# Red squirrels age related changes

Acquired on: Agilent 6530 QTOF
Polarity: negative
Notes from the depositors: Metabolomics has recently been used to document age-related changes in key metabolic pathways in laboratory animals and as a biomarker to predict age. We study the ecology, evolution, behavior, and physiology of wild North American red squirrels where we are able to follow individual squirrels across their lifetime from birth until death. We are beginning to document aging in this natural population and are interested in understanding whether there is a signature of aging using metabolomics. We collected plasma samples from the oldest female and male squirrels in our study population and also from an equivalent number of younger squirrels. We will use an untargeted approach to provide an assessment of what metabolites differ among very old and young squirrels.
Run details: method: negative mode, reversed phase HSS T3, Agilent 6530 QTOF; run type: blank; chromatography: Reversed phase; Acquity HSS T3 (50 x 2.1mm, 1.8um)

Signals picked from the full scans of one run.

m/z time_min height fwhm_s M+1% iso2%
976.681 22.36 1.7e3 3 58 -
738.276 22.36 1.3e3 4 - -
583.476 22.36 1.3e3 4 - -
676.306 22.37 5.2e3 4 36 -
598.291 22.37 4.6e3 4 - -
670.393 22.37 3.8e3 5 43 -
599.316 22.37 2.8e3 7 - -
549.377 22.37 1.9e3 7 - -
600.300 22.37 1.9e3 4 - -
597.489 22.37 1.4e3 4 - -
744.296 22.37 1.3e3 4 - -
389.270 22.38 5.3e3 10 35 -
407.282 22.38 2.6e3 4 - -
932.536 22.38 1.9e3 12 - -
248.961 22.38 1.9e3 7 - -
565.331 22.38 1.6e3 3 - -
666.279 22.38 1.6e3 5 - -
136.891 22.38 1.6e3 4 - -
593.363 22.38 1.5e3 4 - -
325.270 22.38 1.5e3 5 - -
858.549 22.38 1.4e3 4 - -
145.926 22.38 1.4e3 13 - -
505.353 22.39 4.0e3 8 - -
604.320 22.39 3.3e3 3 - -
101.935 22.39 3.1e3 5 - -
383.257 22.39 2.8e3 3 - -
174.955 22.39 2.8e3 5 - -
382.261 22.39 2.5e3 4 - -
363.252 22.39 2.2e3 3 39 -
609.471 22.39 2.2e3 2 - -
958.671 22.39 1.8e3 5 - -
935.553 22.39 1.5e3 16 - -
682.337 22.39 1.4e3 2 - -
606.315 22.39 1.3e3 5 - -
466.362 22.39 5.5e3 6 39 11
457.352 22.39 4.2e3 4 30 -
550.355 22.39 3.7e3 3 - -
527.306 22.39 3.7e3 5 - -
313.273 22.39 2.5e3 3 - -
163.897 22.39 2.1e3 5 - -
